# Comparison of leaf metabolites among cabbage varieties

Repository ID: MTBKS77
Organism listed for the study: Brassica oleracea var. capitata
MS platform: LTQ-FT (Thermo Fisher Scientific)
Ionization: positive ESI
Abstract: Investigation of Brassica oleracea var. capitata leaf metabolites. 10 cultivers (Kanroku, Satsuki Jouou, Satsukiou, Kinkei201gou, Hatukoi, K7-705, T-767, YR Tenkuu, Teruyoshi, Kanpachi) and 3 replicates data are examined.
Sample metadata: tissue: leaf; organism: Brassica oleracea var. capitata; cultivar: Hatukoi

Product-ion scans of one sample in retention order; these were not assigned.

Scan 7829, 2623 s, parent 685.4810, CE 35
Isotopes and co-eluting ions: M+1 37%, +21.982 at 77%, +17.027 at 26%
m/z:
264.093,273.273,317.106,376.266,409.100,473.218,478.264,483.559,499.401,523.456,561.433,573.445,575.301,587.337,605.715,625.358,627.348,657.323
Abund:
718,1694,2122,3223,1117,1876,3313,1116,1603,1877,2329,8027,825,10000,1639,970,2585,2487

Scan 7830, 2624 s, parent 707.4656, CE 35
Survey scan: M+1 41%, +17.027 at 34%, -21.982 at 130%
m/z:
411.354,521.462,539.395,595.428,609.440,613.596,689.421
Abund:
219,350,264,10000,293,389,247

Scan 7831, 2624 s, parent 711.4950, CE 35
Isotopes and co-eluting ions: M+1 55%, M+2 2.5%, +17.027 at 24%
m/z:
581.415,599.479,613.138
Abund:
426,10000,252

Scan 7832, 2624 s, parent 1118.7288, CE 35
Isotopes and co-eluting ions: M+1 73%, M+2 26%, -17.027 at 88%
m/z:
325.248,329.709,694.650,736.553,851.079,862.682,1013.624,1032.934,1061.484,1072.388,1075.749,1092.082,1100.516
Abund:
1724,1327,4868,2539,2551,2605,1813,5518,6689,1599,10000,3274,6436

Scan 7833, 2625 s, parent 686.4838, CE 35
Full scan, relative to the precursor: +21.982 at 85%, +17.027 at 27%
m/z:
266.889,299.375,373.286,418.405,451.430,473.435,475.448,500.292,524.560,545.514,552.121,556.606,573.273,574.652,579.070,588.343,593.883,623.745,626.005,627.742,642.446,669.201
Abund:
8276,1665,10000,1699,5386,7627,1936,4058,3555,3535,3796,5391,8965,9053,9448,9253,7700,7715,4768,2512,1852,3262

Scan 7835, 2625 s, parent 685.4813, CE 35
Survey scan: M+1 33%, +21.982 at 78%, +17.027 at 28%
m/z:
249.282,275.289,317.345,426.266,457.231,462.064,473.095,476.442,495.138,502.306,517.447,518.557,570.971,573.438,587.316,605.706,624.751,626.412,627.172,629.615,642.799,667.571
Abund:
2352,743,1555,2983,802,3589,1389,2485,4702,1700,966,1026,847,10000,4321,1333,1755,847,2971,1461,1115,2783

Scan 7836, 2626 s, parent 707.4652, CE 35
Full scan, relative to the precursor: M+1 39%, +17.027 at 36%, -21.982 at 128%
m/z:
521.456,539.421,573.360,595.494,613.473
Abund:
366,347,320,10000,316

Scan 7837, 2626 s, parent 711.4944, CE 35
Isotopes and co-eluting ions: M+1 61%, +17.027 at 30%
m/z:
264.951,443.487,581.480,598.813,599.625,613.043,613.693,638.018,693.143
Abund:
397,202,281,2266,10000,299,383,375,373

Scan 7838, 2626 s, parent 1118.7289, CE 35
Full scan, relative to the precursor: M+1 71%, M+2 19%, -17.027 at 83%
m/z:
694.709,799.442,816.726,896.475,910.831,929.708,956.618,961.449,962.697,975.941,1000.906,1008.326,1020.680,1091.713
Abund:
2507,3928,4670,5312,4170,2817,2256,4675,1656,5249,1594,4109,2981,10000

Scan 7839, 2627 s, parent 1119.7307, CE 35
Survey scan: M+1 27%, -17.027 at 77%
m/z:
509.300,592.229,654.324,657.503,680.683,722.652,781.661,782.567,828.428,917.887,962.623,972.358,978.448,1006.707,1008.573,1031.518,1034.806,1075.261,1089.537,1091.704,1092.496,1101.123
Abund:
5513,3733,1353,4675,1216,6357,2590,1520,1598,5400,8418,5664,1721,5552,5596,4092,2336,7515,2942,10000,2737,1646

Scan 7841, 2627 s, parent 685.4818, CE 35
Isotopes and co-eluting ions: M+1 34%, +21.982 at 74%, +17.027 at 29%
m/z:
248.874,263.113,524.175,573.307,587.504,605.609,607.591,611.127,624.884,628.427,648.711,649.648,667.302
Abund:
1307,909,2120,10000,4636,3062,1710,1575,948,2732,5073,2109,622

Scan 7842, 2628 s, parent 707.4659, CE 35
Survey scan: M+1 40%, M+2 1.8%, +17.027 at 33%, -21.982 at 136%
m/z:
469.365,577.434,594.961,595.569,613.487,689.389
Abund:
212,259,709,10000,450,323

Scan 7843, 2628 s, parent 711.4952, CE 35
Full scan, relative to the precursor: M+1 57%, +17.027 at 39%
m/z:
449.447,473.439,543.495,563.788,570.458,581.658,599.518,613.390,617.920,693.484
Abund:
238,274,508,329,456,263,10000,283,226,285

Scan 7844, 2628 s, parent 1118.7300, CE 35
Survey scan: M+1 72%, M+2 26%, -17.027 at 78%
m/z:
602.542,779.529,822.660,835.389,839.655,877.283,880.500,902.638,916.930,944.862,1013.834,1075.375,1075.986,1089.811,1091.391,1100.511
Abund:
3110,989,1985,3330,2240,1819,5259,7915,5693,3948,5898,4622,4216,1074,6562,10000

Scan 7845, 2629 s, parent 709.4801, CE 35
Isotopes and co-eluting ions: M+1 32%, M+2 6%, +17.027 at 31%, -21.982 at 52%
m/z:
453.252,471.205,579.326,596.426,597.544,611.320,614.681,615.552,691.793
Abund:
245,239,316,2054,10000,260,217,373,250

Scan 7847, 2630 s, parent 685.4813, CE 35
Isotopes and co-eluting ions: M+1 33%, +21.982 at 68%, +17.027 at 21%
m/z:
317.326,334.260,368.427,407.193,421.125,423.006,448.510,449.291,476.409,527.673,555.531,571.447,573.404,586.905,587.619,595.487,625.478,626.634,641.394,642.652,667.017,668.103
Abund:
4006,4128,735,1925,3604,945,2622,866,681,1206,1049,5298,10000,870,869,2922,1613,4719,3484,2306,8594,2949

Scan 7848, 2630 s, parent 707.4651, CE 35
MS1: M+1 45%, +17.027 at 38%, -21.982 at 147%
m/z:
317.316,521.525,577.526,595.441,609.369,613.498,689.275
Abund:
293,248,242,10000,226,427,245

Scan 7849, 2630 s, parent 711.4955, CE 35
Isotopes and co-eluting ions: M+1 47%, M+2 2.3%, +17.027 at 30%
m/z:
563.322,598.241,599.516,613.497,693.312
Abund:
216,345,10000,540,492

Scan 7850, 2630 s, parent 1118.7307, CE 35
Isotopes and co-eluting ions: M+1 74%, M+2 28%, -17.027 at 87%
m/z:
588.193,648.629,732.273,783.043,806.921,825.532,864.034,896.808,930.605,948.849,962.705,971.870,1006.724,1008.823,1075.512,1091.471,1101.014,1102.115
Abund:
2766,2485,6636,1655,5361,6001,1136,3125,4026,3398,1761,4653,1262,3958,3083,10000,1620,2703

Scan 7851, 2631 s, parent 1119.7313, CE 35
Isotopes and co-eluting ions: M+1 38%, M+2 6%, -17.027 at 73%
m/z:
429.355,499.479,524.265,540.385,580.036,653.779,688.679,723.870,732.908,737.074,799.724,877.349,894.746,896.690,922.269,949.738,957.635,962.727,971.409,1022.717,1077.778,1091.486
Abund:
1240,1178,4294,2191,887,1137,1044,915,964,2343,1271,3984,2681,1135,1107,2421,1476,1561,970,1041,1256,10000

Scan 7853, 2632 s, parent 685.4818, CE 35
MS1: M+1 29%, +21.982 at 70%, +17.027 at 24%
m/z:
223.254,306.818,311.355,351.199,367.343,428.264,430.294,446.431,499.122,564.474,573.391,587.701,605.038,651.688,667.076
Abund:
1316,934,2423,5063,4429,3450,5918,6968,1608,3362,10000,7407,1086,6240,1451

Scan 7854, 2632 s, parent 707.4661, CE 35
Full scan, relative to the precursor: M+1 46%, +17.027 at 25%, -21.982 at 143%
m/z:
539.438,577.408,595.398,613.691
Abund:
385,330,10000,391

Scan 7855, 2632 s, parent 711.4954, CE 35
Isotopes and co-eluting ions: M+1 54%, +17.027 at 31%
m/z:
455.299,597.559,598.558,599.403,680.207,693.544
Abund:
202,245,529,10000,352,444

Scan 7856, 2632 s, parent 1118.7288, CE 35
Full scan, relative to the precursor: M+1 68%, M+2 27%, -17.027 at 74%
m/z:
524.395,600.284,623.767,663.540,745.425,763.173,794.371,799.559,877.522,893.422,910.705,932.613,951.736,958.948,987.289,998.520,1008.061,1074.497,1075.455,1082.494,1090.961,1091.845
Abund:
1788,2661,5874,1866,3970,4907,2086,5684,2416,2854,4958,4714,4705,1708,6011,3320,2247,2397,5039,1890,5024,10000

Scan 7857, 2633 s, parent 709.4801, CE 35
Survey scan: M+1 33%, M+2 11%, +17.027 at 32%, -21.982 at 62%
m/z:
366.819,377.032,453.256,471.255,499.455,500.533,523.576,578.421,592.405,597.310,613.586,620.460,638.304,691.227
Abund:
244,446,338,483,282,391,489,273,217,10000,243,320,483,793

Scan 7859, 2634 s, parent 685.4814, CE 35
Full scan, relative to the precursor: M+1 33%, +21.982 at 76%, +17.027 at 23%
m/z:
266.936,336.871,377.291,381.324,407.228,408.141,420.948,425.232,433.455,473.351,569.418,573.187,573.795,575.429,587.504,626.570,653.355,667.225
Abund:
1313,2041,3315,6099,818,2179,2181,4421,1274,7407,1685,10000,943,452,8774,1185,1910,5854

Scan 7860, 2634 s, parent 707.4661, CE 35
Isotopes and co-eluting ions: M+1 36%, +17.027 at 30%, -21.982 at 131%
m/z:
521.558,539.419,595.532,613.448
Abund:
273,222,10000,356

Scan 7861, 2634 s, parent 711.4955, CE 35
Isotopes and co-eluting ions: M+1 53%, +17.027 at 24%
m/z:
599.418,613.586,637.854,693.451
Abund:
10000,245,206,227

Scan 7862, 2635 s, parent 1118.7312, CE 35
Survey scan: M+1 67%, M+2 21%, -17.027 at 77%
m/z:
457.481,524.676,550.048,764.350,833.194,846.393,896.547,955.556,962.476,978.260,1047.698,1090.633,1091.689
Abund:
1534,6772,6587,6621,3970,4216,7695,3401,2688,3872,5063,5518,10000

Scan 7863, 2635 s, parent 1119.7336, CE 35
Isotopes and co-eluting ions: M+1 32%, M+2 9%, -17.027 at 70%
m/z:
524.449,638.435,640.294,649.373,652.510,653.610,722.545,745.197,768.540,782.298,849.434,896.947,1005.768,1008.491,1031.639,1063.851,1075.766,1076.455,1087.406,1091.734,1092.812,1101.519
Abund:
1271,3145,1323,1670,1639,972,1882,2018,1320,4087,1821,873,3967,5083,5107,874,3018,1138,4993,10000,2937,4912

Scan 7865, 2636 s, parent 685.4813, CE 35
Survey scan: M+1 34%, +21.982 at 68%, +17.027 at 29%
m/z:
315.130,325.110,341.217,350.156,377.059,387.043,405.371,423.207,426.234,427.293,473.433,502.720,573.373,587.468,591.730,600.644,625.306,626.087,627.887,649.479,667.438,668.413
Abund:
1219,1361,1008,2050,1147,822,993,1824,787,869,871,2773,10000,6816,6504,880,1459,1241,5176,823,4297,1896

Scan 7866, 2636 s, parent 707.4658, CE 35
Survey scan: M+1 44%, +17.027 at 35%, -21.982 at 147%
m/z:
521.562,539.316,595.526,613.515,689.429
Abund:
327,377,10000,369,451

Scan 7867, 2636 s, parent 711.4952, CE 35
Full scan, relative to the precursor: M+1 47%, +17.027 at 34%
m/z:
291.059,439.521,507.604,548.863,563.546,581.284,598.962,599.575,613.493,693.647,694.605
Abund:
257,244,208,217,369,246,640,10000,383,762,509

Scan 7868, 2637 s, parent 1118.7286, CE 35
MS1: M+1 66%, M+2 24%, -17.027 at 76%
m/z:
510.377,782.341,795.746,799.659,828.565,833.007,840.690,845.319,957.907,962.293,1008.447,1009.513,1020.999,1075.735,1091.928,1101.555
Abund:
3201,5059,5347,1179,6758,1506,9976,1294,3840,6035,7251,7246,3574,1505,10000,2168

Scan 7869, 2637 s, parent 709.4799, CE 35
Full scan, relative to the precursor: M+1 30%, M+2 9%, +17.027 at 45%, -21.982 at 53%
m/z:
243.125,279.174,317.066,318.277,327.331,362.238,426.258,429.083,471.265,502.999,523.538,575.400,595.895,596.650,597.592,611.414,615.812,638.373,690.746,691.505,692.511,693.453
Abund:
260,221,493,236,385,455,227,227,349,677,267,475,958,6084,10000,666,284,743,1182,508,267,230

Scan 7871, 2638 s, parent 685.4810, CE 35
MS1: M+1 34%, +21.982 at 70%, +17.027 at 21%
m/z:
261.139,295.695,317.207,333.157,334.979,404.804,407.082,408.187,427.071,473.387,573.629,587.477,591.191,605.604,627.645,635.422,653.088,667.672
Abund:
1553,4221,3591,1063,1069,327,2925,941,1307,3694,10000,1153,391,1798,1411,2673,1191,1238

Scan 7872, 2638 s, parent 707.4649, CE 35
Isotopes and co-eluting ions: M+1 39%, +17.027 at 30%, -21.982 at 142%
m/z:
521.444,595.461,613.477,689.408
Abund:
310,10000,591,302

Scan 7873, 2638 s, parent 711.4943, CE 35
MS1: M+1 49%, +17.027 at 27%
m/z:
598.394,599.538,613.467
Abund:
255,10000,473

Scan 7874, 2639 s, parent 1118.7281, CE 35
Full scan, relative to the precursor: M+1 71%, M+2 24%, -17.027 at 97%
m/z:
369.301,500.763,524.399,602.412,636.384,642.493,663.628,676.571,875.742,895.225,948.494,962.747,966.914,1008.686,1076.063,1090.731,1091.762,1100.863
Abund:
3093,2128,2744,843,1411,1907,3521,1847,1064,3806,1422,3928,844,1271,2469,1615,10000,1599

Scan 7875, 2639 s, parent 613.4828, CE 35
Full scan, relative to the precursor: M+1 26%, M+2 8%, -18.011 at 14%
m/z:
335.300,341.355,355.327,397.461,401.252,448.225,451.381,475.478,489.457,501.372,503.474,515.370,517.608,521.416,529.447,531.486,539.437,543.372,557.422,559.495,577.504,595.430
Abund:
718,550,595,509,534,2136,507,682,1030,588,2390,869,646,5586,580,534,3918,693,997,769,776,10000

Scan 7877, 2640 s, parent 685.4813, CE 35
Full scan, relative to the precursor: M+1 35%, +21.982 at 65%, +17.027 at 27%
m/z:
211.032,213.180,313.300,317.312,332.971,342.245,458.810,473.369,573.414,587.415,588.066,605.614,625.649,666.577,667.580
Abund:
1270,946,1821,3337,1298,837,1180,3342,10000,6787,672,2468,3171,2668,1656

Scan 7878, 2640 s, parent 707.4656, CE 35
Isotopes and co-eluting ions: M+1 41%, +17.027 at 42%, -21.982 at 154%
m/z:
521.383,595.443,613.411
Abund:
349,10000,432

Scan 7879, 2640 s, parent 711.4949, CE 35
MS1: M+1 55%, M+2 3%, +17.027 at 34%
m/z:
317.359,563.534,599.034,599.642,613.290,693.439
Abund:
297,237,1465,10000,454,561

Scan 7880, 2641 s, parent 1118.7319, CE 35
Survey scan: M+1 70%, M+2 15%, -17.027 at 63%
m/z:
500.201,586.456,650.279,655.341,666.453,880.349,908.616,937.676,962.764,1008.309,1008.931,1028.401,1089.779,1091.668,1100.448
Abund:
3293,1556,740,1013,637,2145,1454,860,860,556,1525,2458,759,10000,1455

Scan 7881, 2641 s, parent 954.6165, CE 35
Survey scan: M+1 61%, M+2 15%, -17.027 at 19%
m/z:
335.397,467.462,479.315,501.035,539.320,595.500,612.987,613.659,675.561,682.428,757.126,773.974,789.296,806.947,824.516,825.269,850.957,879.475,917.617,918.638,936.056,937.776
Abund:
1096,1177,789,823,1414,2871,1791,10000,977,1205,653,1348,697,1692,861,3652,615,1134,795,894,3901,790

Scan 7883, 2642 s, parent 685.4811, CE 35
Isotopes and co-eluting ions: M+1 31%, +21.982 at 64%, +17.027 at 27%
m/z:
310.662,333.049,400.652,411.124,421.077,425.249,463.108,480.143,555.063,572.867,573.535,587.406,605.581,621.380,625.325,626.430,627.268,641.286,648.273,650.303,657.763,667.261
Abund:
1414,2115,1302,3206,1760,1056,1395,890,2939,5693,1711,10000,2151,2177,3804,2720,1940,1305,735,1009,1364,1355

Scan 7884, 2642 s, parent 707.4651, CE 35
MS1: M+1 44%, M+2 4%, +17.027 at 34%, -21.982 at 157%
m/z:
415.013,503.554,512.970,573.356,595.575,609.548,613.304,690.072
Abund:
206,237,210,475,10000,654,602,254

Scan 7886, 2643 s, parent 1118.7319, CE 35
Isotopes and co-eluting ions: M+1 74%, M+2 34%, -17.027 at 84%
m/z:
328.115,391.209,524.374,654.136,665.838,681.749,710.639,762.412,806.718,896.663,928.585,932.812,960.611,985.464,1006.245,1008.756,1060.267,1075.723,1090.612,1091.548
Abund:
1207,1114,628,628,539,2534,537,585,928,1208,1631,1863,720,1245,862,936,4294,2078,2328,10000

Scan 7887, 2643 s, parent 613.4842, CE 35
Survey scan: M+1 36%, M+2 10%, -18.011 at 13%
m/z:
259.255,281.324,309.281,313.349,333.312,335.276,337.334,448.382,489.321,491.350,501.430,503.425,515.406,517.477,521.415,529.477,531.437,539.378,543.445,557.472,577.510,595.442
Abund:
484,630,509,538,727,1045,985,812,1115,576,649,2133,732,504,4460,606,616,2913,923,1125,681,10000

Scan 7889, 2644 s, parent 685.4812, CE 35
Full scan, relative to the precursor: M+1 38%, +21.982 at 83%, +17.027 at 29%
m/z:
290.880,317.259,340.991,359.251,393.007,430.206,493.458,573.398,587.427,602.172,627.331,648.620,653.066,667.255,668.421,669.061
Abund:
2358,2656,1536,1235,900,2505,1021,10000,8799,518,1780,660,655,6851,1378,2456

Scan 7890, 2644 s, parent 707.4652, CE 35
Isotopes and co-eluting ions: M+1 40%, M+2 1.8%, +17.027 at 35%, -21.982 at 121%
m/z:
521.538,577.444,595.461,609.349,613.486,689.327
Abund:
240,319,10000,240,462,251

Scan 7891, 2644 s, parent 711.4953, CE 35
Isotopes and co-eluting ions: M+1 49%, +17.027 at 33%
m/z:
319.134,343.140,409.467,427.481,599.451,613.408,640.480,693.520
Abund:
456,221,224,376,10000,345,729,397

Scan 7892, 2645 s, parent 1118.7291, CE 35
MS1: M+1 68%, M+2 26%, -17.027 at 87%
m/z:
413.226,486.182,628.394,711.831,747.573,780.209,781.796,797.392,851.590,890.783,948.555,1008.552,1034.490,1061.346,1074.674,1075.516,1091.877
Abund:
973,3594,1630,545,986,1015,654,1181,881,3330,1487,2444,2122,1554,2625,844,10000

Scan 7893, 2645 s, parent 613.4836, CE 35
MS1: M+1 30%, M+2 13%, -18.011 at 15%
m/z:
227.207,241.231,315.314,333.291,335.367,337.326,353.321,383.331,397.346,423.464,447.529,448.282,451.410,461.364,489.357,503.463,515.468,521.388,529.423,539.450,557.495,595.446
Abund:
527,576,656,808,1149,1041,507,640,671,610,738,691,659,884,1211,2416,586,3972,557,2622,704,10000

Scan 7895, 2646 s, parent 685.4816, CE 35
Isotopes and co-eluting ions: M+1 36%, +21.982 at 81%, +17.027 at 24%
m/z:
373.232,401.204,426.391,430.321,456.182,460.237,474.242,481.092,483.214,514.944,523.578,572.063,572.887,587.363,591.625,605.450,609.577,625.438,639.499,642.809,652.290,667.386
Abund:
5039,3132,3157,4080,8677,5210,7251,7676,2927,3994,3430,4041,4370,10000,6079,3503,6714,3997,8164,5903,3418,7866

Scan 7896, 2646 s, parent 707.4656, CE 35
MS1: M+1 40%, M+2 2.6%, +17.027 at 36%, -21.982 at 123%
m/z:
469.393,521.562,539.483,595.519,613.446
Abund:
212,343,392,10000,390

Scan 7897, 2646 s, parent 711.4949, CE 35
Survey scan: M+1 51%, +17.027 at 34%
m/z:
473.452,598.936,599.582,613.203
Abund:
226,3240,10000,498

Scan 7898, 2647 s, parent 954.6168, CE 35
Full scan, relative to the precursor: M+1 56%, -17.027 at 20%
m/z:
307.924,319.352,333.315,367.750,517.549,539.697,595.599,613.406,677.397,704.319,774.539,806.189,809.629,824.312,825.157,835.331,842.692,864.427,882.174,904.545,918.704,936.409
Abund:
543,475,707,477,831,639,601,10000,662,569,657,693,477,1450,3293,682,560,723,654,444,512,3074

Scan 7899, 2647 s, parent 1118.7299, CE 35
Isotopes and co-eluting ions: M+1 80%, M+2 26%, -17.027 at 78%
m/z:
398.452,434.297,539.394,706.517,732.092,797.518,861.140,877.464,910.587,962.444,966.682,1072.817,1091.832
Abund:
973,1194,1677,995,6523,2507,2291,2061,4556,1040,3855,1132,10000

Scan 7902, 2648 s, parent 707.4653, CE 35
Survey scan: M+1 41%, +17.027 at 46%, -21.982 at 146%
m/z:
521.512,539.496,595.437,613.500,689.364
Abund:
275,220,10000,690,311
